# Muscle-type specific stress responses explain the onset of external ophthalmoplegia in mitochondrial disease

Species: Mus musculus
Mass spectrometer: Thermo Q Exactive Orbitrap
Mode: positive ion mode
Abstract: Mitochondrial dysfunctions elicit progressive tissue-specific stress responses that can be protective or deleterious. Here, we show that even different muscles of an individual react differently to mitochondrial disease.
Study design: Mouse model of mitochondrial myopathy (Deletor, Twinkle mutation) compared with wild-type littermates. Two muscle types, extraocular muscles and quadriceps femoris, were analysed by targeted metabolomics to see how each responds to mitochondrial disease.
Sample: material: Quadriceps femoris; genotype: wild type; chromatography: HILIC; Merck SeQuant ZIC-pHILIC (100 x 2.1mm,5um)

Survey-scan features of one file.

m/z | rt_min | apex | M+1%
171.063 | 3.75 | 6.1e5 | -
140.107 | 3.75 | 4.5e5 | -
131.081 | 3.75 | 4.3e5 | -
161.092 | 3.75 | 4.0e5 | -
421.229 | 3.75 | 3.7e5 | -
62.059 | 3.75 | 3.7e5 | -
152.071 | 3.75 | 3.6e5 | -
97.076 | 3.75 | 3.3e5 | -
59.049 | 3.75 | 2.8e5 | -
158.154 | 3.77 | 1.7e6 | -
226.129 | 3.77 | 9.0e5 | -
123.019 | 3.77 | 5.8e5 | -
297.144 | 3.77 | 5.0e5 | -
202.204 | 3.77 | 4.7e5 | -
209.102 | 3.79 | 2.2e6 | -
70.042 | 3.79 | 1.9e6 | -
60.045 | 3.79 | 1.1e6 | -
274.936 | 3.79 | 8.4e5 | -
139.050 | 3.81 | 2.6e6 | -
153.066 | 3.81 | 1.4e6 | -
166.086 | 3.81 | 1.1e6 | -
207.134 | 3.81 | 9.5e5 | -
121.040 | 3.81 | 9.4e5 | -
275.197 | 3.81 | 7.2e5 | -
320.243 | 3.81 | 6.6e5 | 20
358.919 | 3.81 | 4.1e5 | -
548.865 | 3.81 | 3.4e5 | -
250.093 | 3.83 | 2.9e6 | 13
106.972 | 3.83 | 2.5e6 | -
212.936 | 3.83 | 1.7e6 | -
271.075 | 3.83 | 6.8e5 | -
380.875 | 3.83 | 5.8e5 | -
159.014 | 3.83 | 4.1e5 | -
381.086 | 3.83 | 3.1e5 | -
90.091 | 3.83 | 2.3e5 | -
174.149 | 3.83 | 2.3e5 | -
244.264 | 3.83 | 1.7e5 | -
144.982 | 3.85 | 8.6e5 | -
149.071 | 3.85 | 7.9e5 | -
142.073 | 3.85 | 7.1e5 | -
